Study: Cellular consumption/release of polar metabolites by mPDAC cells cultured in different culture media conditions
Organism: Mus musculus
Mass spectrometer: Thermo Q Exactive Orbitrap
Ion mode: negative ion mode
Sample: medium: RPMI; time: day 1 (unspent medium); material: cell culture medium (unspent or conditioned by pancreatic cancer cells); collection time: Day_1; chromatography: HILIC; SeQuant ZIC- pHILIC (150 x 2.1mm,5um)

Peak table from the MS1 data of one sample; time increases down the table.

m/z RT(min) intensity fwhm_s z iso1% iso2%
172.953 8.60 3.8e4 18 - - -
294.906 8.60 2.9e4 31 - - -
85.030 8.60 2.8e4 30 - - -
311.904 8.62 7.3e4 28 - - -
361.010 8.62 7.1e4 14 - - -
184.090 8.62 5.5e4 11 - - -
356.053 8.62 5.4e4 10 - - -
184.969 8.62 4.8e4 36 - - -
242.053 8.62 4.7e4 18 - - -
143.036 8.62 4.7e4 22 - - -
220.938 8.62 3.1e4 30 - - -
115.004 8.62 3.0e4 8 - - -
190.074 8.62 2.6e4 15 - - -
438.988 8.62 2.4e4 14 - - -
865.182 8.62 2.1e4 11 - - -
179.058 8.64 1.5e5 17 - - -
89.025 8.64 7.1e4 18 - - -
155.948 8.64 4.8e4 30 - - -
638.183 8.64 3.4e4 10 - - -
349.122 8.64 2.6e4 10 - - -
217.031 8.64 2.4e4 13 - - -
434.030 8.64 2.3e4 11 - - -
447.176 8.64 2.3e4 12 - - -
300.103 8.64 2.1e4 7 - - -
116.960 8.64 2.1e4 34 - - -
140.979 8.64 1.9e4 17 - - -
308.997 8.66 1.3e5 12 - - -
298.916 8.66 6.8e4 33 - - -
159.042 8.66 5.6e4 12 - - -
313.011 8.66 5.2e4 12 - - -
283.032 8.66 3.1e4 14 - - -
206.952 8.66 2.9e4 29 - - -
326.143 8.66 2.6e4 12 - - -
360.891 8.66 2.3e4 25 - - -
275.937 8.66 1.9e4 30 - - -
119.082 8.66 1.9e4 7 - - -
162.961 8.68 4.5e4 36 - - -
334.994 8.68 3.4e4 13 - - -
316.983 8.68 2.7e4 11 - - -
293.893 8.68 2.2e4 29 - - -
